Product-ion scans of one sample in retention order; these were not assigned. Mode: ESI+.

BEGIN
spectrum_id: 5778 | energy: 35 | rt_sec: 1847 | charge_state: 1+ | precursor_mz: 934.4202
# mz|Relative intensity
616.1227|3
617.2609|2
634.2578|4
802.2720|2
872.2677|2
889.3489|3
899.1581|13
900.1765|25
901.3441|5
906.1512|3
916.4317|58
917.2956|100
918.3207|21
END

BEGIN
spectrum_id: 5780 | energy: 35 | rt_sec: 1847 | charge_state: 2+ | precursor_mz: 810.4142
# mz|Relative intensity
308.2041|4
456.2381|4
555.4044|3
666.1328|23
666.9759|6
671.2175|2
679.8022|43
680.5199|47
681.6594|5
722.3456|11
723.1393|15
727.7119|5
728.4615|3
736.3651|100
737.0748|88
737.9773|8
780.1871|3
788.0956|23
789.0500|5
792.8759|6
793.6432|11
794.6336|3
801.7747|22
802.4861|3
994.3711|7
995.5098|4
1065.3484|12
1066.4072|7
1067.5164|3
1163.9241|3
1164.5298|29
1165.4745|17
1166.4622|8
1221.5266|14
1222.6494|9
1223.5669|3
END

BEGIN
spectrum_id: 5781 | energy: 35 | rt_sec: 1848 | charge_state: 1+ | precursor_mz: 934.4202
# mz|Relative intensity
616.1252|3
617.2234|4
634.2282|7
733.3909|3
802.3099|3
803.2747|3
820.2795|2
872.2653|3
889.3621|3
890.3900|3
898.6146|3
899.4173|11
900.2360|22
901.3111|5
906.3228|3
916.2441|41
917.2834|100
918.3056|20
END

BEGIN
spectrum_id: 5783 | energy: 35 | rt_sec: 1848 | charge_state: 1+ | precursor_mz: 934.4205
# mz|Relative intensity
616.2249|3
634.3101|4
802.2559|3
820.2719|2
872.2804|3
889.1704|3
898.6174|2
899.3212|10
900.2114|27
901.2020|5
906.2813|3
916.4524|51
917.3115|100
918.3150|24
END

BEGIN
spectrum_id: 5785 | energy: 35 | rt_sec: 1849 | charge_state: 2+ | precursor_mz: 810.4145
# mz|Relative intensity
308.2468|5
439.3507|2
456.2727|4
538.3741|3
555.2892|3
609.4717|2
657.7327|2
666.0643|23
667.0020|6
671.3348|4
680.0948|87
681.1653|19
722.6378|23
723.6652|5
727.6871|6
728.4908|4
736.3491|100
737.0706|93
738.0344|8
780.2783|3
788.1779|32
793.2137|9
794.1404|7
801.8493|26
994.4939|8
995.4001|2
1065.4358|16
1066.4639|8
1136.5256|3
1164.5330|34
1165.5394|19
1166.5360|7
1221.4866|13
1222.5328|8
1223.4410|3
1359.5936|2
END

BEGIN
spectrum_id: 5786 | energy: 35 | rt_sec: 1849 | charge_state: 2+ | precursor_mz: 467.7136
# mz|Relative intensity
159.1942|3
262.1151|13
388.1561|12
389.2344|2
396.8905|5
400.3185|5
402.2549|6
409.2071|5
410.6103|8
418.0827|3
436.6115|8
437.2573|5
445.3226|61
448.0771|3
450.5853|100
451.3026|20
453.8532|32
459.0807|40
487.2075|3
530.1039|7
547.0239|3
601.1942|3
655.1827|4
656.1614|4
673.0670|15
674.1694|6
731.0583|2
748.2492|3
787.2663|5
788.2072|4
818.1238|7
819.1386|3
820.2189|3
835.1428|15
836.1857|6
847.1101|3
END

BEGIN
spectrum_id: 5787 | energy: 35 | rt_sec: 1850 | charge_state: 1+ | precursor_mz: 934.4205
# mz|Relative intensity
547.1956|3
616.3238|4
617.1863|5
634.2468|10
635.3636|3
655.2153|2
714.2341|2
716.3120|3
733.2895|4
734.3829|3
802.2631|4
803.3547|4
820.3058|3
872.1054|4
873.1295|2
882.4608|2
889.3987|4
890.4527|5
899.4584|16
900.3289|26
901.2537|9
906.3184|3
915.7036|3
916.5090|60
917.3652|100
918.3403|45
END

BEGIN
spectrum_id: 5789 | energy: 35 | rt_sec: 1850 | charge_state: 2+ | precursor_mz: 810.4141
# mz|Relative intensity
308.2392|4
421.2929|2
439.2195|4
456.2079|4
538.3383|3
555.3210|3
665.8870|15
666.5450|12
671.1913|2
680.0460|87
681.0325|18
722.6584|22
723.6732|5
727.5909|5
728.3528|4
736.4148|100
737.1136|88
788.0659|32
789.0942|8
792.7473|3
793.7253|13
801.4088|6
802.0228|19
994.4194|6
995.4951|4
1065.4139|13
1066.4329|7
1136.5555|2
1164.4626|32
1165.5322|18
1166.5378|6
1167.4531|2
1221.4768|11
1222.5620|9
1223.6245|3
1358.5714|2
END

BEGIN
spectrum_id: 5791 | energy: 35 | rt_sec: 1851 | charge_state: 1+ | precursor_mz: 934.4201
# mz|Relative intensity
616.2747|3
634.2781|3
872.2720|2
889.2833|2
898.6763|2
899.4667|12
900.2944|17
901.3172|3
906.2071|3
916.3534|42
917.2579|100
918.3755|16
END

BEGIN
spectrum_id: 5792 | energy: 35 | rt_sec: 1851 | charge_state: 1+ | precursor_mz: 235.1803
# mz|Relative intensity
86.0214|100
87.0696|5
166.0353|2
END

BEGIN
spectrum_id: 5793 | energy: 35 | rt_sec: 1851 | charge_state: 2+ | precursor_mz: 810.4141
# mz|Relative intensity
308.2123|4
439.1603|2
456.2156|3
538.2842|3
555.3316|3
666.1120|19
666.9593|4
671.4441|2
680.1003|77
681.0016|14
722.4102|9
723.0921|15
727.7510|4
728.5981|3
736.3816|60
737.0422|100
788.1889|20
789.0422|6
793.6198|7
801.4125|9
802.1213|73
803.0505|4
994.4522|6
995.4855|4
1065.4524|11
1066.4512|7
1067.4170|2
1164.4189|26
1165.4670|22
1166.5393|5
1221.4502|11
1222.4442|11
1223.5461|3
1358.5577|2
END

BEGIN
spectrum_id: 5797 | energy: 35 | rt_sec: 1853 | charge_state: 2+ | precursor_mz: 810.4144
# mz|Relative intensity
308.2863|3
456.3079|3
555.2224|2
666.0822|14
667.0475|4
671.5650|2
679.8018|28
680.5485|34
681.5845|3
722.6364|14
723.6910|4
727.6347|2
736.6044|100
737.5759|23
787.8227|10
788.4272|10
789.1555|3
793.1292|5
794.0458|4
801.7905|29
802.5923|7
994.4576|4
1065.4788|8
1066.4185|5
1067.4402|2
1164.4545|21
1165.5118|13
1166.4913|5
1221.4911|8
1222.4854|6
END

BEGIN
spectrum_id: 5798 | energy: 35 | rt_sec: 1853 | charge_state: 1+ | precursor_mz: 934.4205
# mz|Relative intensity
616.1963|4
634.2318|4
871.6017|2
872.3400|2
889.2565|3
899.4324|16
900.3632|19
906.2621|3
916.2375|42
917.2307|100
END

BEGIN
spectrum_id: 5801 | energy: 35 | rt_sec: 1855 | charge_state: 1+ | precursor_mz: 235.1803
# mz|Relative intensity
86.0536|100
87.1286|6
165.9657|3
END

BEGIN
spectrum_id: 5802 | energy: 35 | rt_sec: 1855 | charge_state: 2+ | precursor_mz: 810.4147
# mz|Relative intensity
308.1846|4
439.2516|3
456.3157|4
555.3348|3
609.3441|2
626.2586|2
666.0983|26
667.1712|5
680.0899|83
681.1003|23
722.6903|22
723.5882|7
727.7387|8
728.6063|5
736.3933|100
737.0370|97
738.0895|9
780.4849|3
788.0881|27
789.1717|5
793.1838|6
793.8039|9
794.6516|3
801.9113|51
994.4536|8
995.4648|4
1065.4634|15
1066.4365|8
1164.4932|29
1165.5079|19
1166.5098|9
1221.4906|13
1222.5525|8
1223.5229|3
1358.4847|2
1359.6278|2
END

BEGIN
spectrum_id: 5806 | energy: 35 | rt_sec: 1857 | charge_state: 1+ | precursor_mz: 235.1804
# mz|Relative intensity
86.0373|100
87.0430|6
166.0455|3
END

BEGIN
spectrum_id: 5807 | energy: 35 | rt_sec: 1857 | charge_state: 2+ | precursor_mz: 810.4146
# mz|Relative intensity
308.2249|5
439.2947|3
456.1677|4
538.3071|3
555.2549|3
626.2940|3
666.1034|18
667.1501|3
671.4818|2
680.0722|73
681.0786|16
722.6070|19
723.4642|6
727.7213|4
728.5720|3
736.3466|92
737.1158|100
788.1572|30
789.0880|7
793.1838|6
793.7955|5
794.5228|2
801.8188|40
802.4622|10
994.4097|6
995.4642|4
1065.4384|9
1066.4600|7
1067.4690|2
1136.5430|2
1164.4402|27
1165.4706|18
1166.5070|9
1221.4988|14
1222.5186|7
1223.5775|3
END

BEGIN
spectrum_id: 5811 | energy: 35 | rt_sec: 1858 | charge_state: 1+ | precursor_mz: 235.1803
# mz|Relative intensity
86.0358|100
87.0770|5
166.1537|3
END

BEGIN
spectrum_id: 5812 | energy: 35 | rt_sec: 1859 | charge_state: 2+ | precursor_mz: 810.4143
# mz|Relative intensity
456.2726|2
666.0832|11
667.0019|3
680.0612|43
681.1555|12
722.6697|13
723.6329|3
728.1034|4
736.6128|100
737.4688|12
738.1196|6
787.7709|8
788.5395|9
793.1606|6
794.1179|3
801.8016|23
802.5863|8
994.4502|4
995.4125|2
1065.4224|9
1066.4268|4
1164.5039|19
1165.5750|11
1166.5690|4
1221.5237|7
1222.5199|5
1223.5608|2
END

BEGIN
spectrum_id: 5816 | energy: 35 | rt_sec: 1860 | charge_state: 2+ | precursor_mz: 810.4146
# mz|Relative intensity
308.2001|4
439.3011|2
456.2932|3
538.3730|3
555.1970|3
665.8601|12
666.6452|14
671.9872|2
679.8701|46
680.6740|50
722.6764|20
723.6499|6
727.7825|6
728.6378|2
736.3956|100
737.1205|88
788.0660|25
789.0605|7
793.3874|11
794.2614|4
801.4464|6
802.1332|15
994.3757|8
995.3843|3
1065.4651|14
1066.4550|6
1067.4840|2
1164.4646|32
1165.4946|19
1166.5271|6
1221.4725|12
1222.5341|8
1223.6385|3
1358.5817|2
END

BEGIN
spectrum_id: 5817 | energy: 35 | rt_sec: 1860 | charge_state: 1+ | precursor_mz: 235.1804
# mz|Relative intensity
86.0553|100
87.1181|6
166.0592|3
END

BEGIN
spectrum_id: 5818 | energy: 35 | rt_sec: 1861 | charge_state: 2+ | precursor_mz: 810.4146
# mz|Relative intensity
308.3223|3
456.1469|2
555.2916|2
665.8483|6
666.6345|5
680.0482|49
680.8920|10
681.5872|4
722.6470|15
723.6526|3
727.7604|3
736.5817|100
737.5384|21
788.0681|16
789.0615|5
793.5201|8
794.5866|2
801.8030|23
802.6632|7
994.3823|5
995.4233|2
1065.5051|8
1066.5405|5
1164.4364|18
1165.5454|12
1166.4969|4
1221.4835|7
1222.5986|6
1358.4253|2
END

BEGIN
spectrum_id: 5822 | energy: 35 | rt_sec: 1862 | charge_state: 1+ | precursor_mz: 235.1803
# mz|Relative intensity
86.0389|100
87.0340|6
166.0529|3
END

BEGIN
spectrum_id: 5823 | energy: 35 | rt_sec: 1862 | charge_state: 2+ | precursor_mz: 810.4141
# mz|Relative intensity
308.1944|3
456.2117|2
665.8417|7
666.5377|9
679.8967|29
680.5492|27
681.5283|4
722.6586|13
723.6383|3
728.3120|3
736.6014|100
737.4122|17
738.0983|5
788.1068|16
789.0429|6
793.1169|5
794.0253|3
801.8069|25
802.5563|8
994.4165|5
995.4390|2
1065.4364|8
1066.4911|4
1164.5132|19
1165.5817|10
1166.5863|2
1221.4756|7
1222.5475|5
END

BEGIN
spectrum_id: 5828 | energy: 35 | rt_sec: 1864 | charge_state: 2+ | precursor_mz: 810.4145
# mz|Relative intensity
308.2627|3
666.0748|11
679.8617|28
680.5412|25
681.5757|5
722.6050|13
723.6581|3
727.6984|3
728.6227|2
736.6093|100
737.5226|23
788.0312|16
789.0156|6
792.8760|3
793.6260|5
801.9074|31
994.3933|4
995.3725|3
1065.4501|7
1066.4779|5
1164.4716|20
1165.5144|11
1166.5583|3
1221.4832|8
1222.5013|3
1223.4802|2
END

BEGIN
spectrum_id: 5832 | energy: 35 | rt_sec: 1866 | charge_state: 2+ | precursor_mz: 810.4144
# mz|Relative intensity
308.2376|2
538.1680|2
666.0657|15
667.1631|2
671.2197|2
680.0333|51
681.0459|11
722.5831|13
723.5026|3
727.6976|4
728.5992|3
736.5715|100
737.5189|22
788.0416|16
789.0447|5
793.4883|5
801.3782|3
802.1005|12
994.4016|4
995.4282|2
1065.4252|8
1066.4291|5
1164.4556|20
1165.5032|12
1166.4900|4
1221.4550|6
1222.4717|6
END

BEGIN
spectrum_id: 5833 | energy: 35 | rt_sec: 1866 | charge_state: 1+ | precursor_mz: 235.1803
# mz|Relative intensity
86.0740|100
87.1215|6
166.1510|2
END

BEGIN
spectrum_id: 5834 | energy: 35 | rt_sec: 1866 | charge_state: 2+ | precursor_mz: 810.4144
# mz|Relative intensity
308.1803|3
665.9073|7
666.5688|8
680.0406|45
681.0482|12
722.6524|12
723.5539|3
727.6201|3
736.6030|100
737.5972|20
787.8007|6
788.5797|9
793.4191|6
794.5472|2
801.3569|4
802.0461|30
994.3769|4
995.3688|2
1065.5063|8
1066.4995|4
1136.5123|2
1164.4497|18
1165.4900|10
1166.4823|5
1221.4468|8
1222.4619|5
END

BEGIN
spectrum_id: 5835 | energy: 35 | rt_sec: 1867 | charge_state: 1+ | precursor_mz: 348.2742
# mz|Relative intensity
109.1148|2
155.1264|28
172.9529|100
190.0956|2
195.0905|4
213.0621|34
277.2894|2
295.2479|47
312.2550|4
313.0711|46
330.1223|7
END

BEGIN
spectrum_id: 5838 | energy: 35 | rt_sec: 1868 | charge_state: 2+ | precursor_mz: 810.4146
# mz|Relative intensity
308.1866|2
439.2236|2
456.2603|2
666.1006|13
671.5850|2
679.8907|29
680.5491|29
681.5740|2
722.5977|11
723.3721|4
727.9293|3
736.6088|100
737.5857|17
787.8128|7
788.5201|10
789.4974|2
793.1120|6
794.0461|4
801.3939|3
802.0337|11
994.3448|4
995.3950|3
1065.4115|7
1066.4480|4
1164.4917|21
1165.5432|10
1166.5131|4
1221.4722|7
1222.5945|6
END

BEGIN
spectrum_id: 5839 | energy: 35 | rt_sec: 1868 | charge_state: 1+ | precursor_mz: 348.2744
# mz|Relative intensity
155.1339|24
172.9182|100
190.0973|3
195.0683|4
212.8740|51
277.1680|3
295.0819|46
312.1606|7
312.9559|41
330.1731|4
END

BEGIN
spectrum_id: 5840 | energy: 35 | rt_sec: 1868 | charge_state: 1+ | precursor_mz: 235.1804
# mz|Relative intensity
86.0491|100
87.0787|6
166.2379|3
END

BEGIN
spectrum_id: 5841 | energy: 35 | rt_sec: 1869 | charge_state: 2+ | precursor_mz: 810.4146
# mz|Relative intensity
308.1845|3
666.1829|15
666.9520|2
680.1460|51
681.0351|9
722.4789|6
723.1719|8
727.7270|2
736.0085|2
736.8203|100
788.2365|11
788.9526|5
793.6890|5
801.8703|29
802.4867|24
994.3807|3
995.4214|3
1065.3888|6
1066.4094|6
1164.4579|11
1165.5566|16
1166.5376|4
1221.4899|7
1222.6089|6
END

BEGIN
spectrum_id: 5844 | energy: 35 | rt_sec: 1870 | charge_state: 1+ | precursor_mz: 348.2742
# mz|Relative intensity
155.1263|23
172.9214|100
195.0611|4
212.9025|51
277.2831|3
295.0841|47
312.2304|7
312.9595|44
329.3727|3
330.1573|3
END

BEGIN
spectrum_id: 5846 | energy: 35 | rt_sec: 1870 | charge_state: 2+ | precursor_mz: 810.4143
# mz|Relative intensity
308.2496|3
456.2344|2
665.9312|5
666.5804|9
679.8452|21
680.5065|32
722.3502|6
723.1148|10
727.7651|2
728.5024|2
736.0185|3
736.8342|100
738.0187|2
787.8704|5
788.6151|12
793.1191|2
794.0202|4
801.5492|9
802.2632|41
994.3903|4
995.4328|3
1065.3872|5
1066.4453|5
1164.4524|15
1165.5206|16
1166.4817|4
1221.5150|6
1222.5377|8
END

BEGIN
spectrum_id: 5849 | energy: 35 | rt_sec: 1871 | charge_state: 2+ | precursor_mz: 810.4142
# mz|Relative intensity
308.1899|2
456.2308|3
555.1658|2
666.1464|14
667.1099|3
680.0876|54
680.9406|10
681.5754|2
722.4341|8
723.0688|9
728.0522|5
735.9861|3
736.6304|100
737.6007|17
788.0781|17
789.0719|5
793.1978|7
794.0297|3
801.7715|10
802.4416|3
994.3925|4
995.4127|2
1065.4146|9
1066.4462|5
1164.4521|19
1165.4390|13
1166.5192|6
1221.5464|7
1222.5118|6
END

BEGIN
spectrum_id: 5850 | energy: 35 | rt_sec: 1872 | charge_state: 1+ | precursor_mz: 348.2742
# mz|Relative intensity
155.1009|22
172.9223|100
190.0804|2
195.1511|4
213.0996|41
277.2227|3
295.0952|47
311.0332|2
311.8892|5
313.1159|34
330.0784|3
END

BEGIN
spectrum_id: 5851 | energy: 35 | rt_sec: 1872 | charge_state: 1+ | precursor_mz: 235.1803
# mz|Relative intensity
86.0474|100
87.0939|6
END

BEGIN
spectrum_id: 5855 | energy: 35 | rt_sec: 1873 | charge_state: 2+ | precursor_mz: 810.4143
# mz|Relative intensity
456.2472|2
665.7997|6
666.5485|8
679.7819|23
680.6212|33
722.5941|11
723.5542|4
727.8287|4
736.5968|100
737.5634|17
787.8503|7
788.5746|8
793.6116|6
794.3727|2
801.7185|13
994.3694|4
1065.3671|9
1066.3745|5
1164.5004|17
1165.5223|11
1166.4922|3
1221.4224|6
1222.5503|5
END

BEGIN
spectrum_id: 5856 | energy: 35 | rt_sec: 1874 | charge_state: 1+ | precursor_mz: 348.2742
# mz|Relative intensity
155.1255|24
172.9190|100
190.1106|3
195.0735|6
212.9257|69
277.1414|3
295.1121|49
311.2228|3
312.2435|11
312.9526|43
329.3049|2
330.1823|5
331.2224|2
END

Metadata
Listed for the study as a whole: Jatropha curcas, blank sample
MS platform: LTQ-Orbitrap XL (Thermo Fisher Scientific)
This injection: isolate: KDRI2022_SE15_JC0002; dev stage: stage 2; tissue: fruit
Dataset: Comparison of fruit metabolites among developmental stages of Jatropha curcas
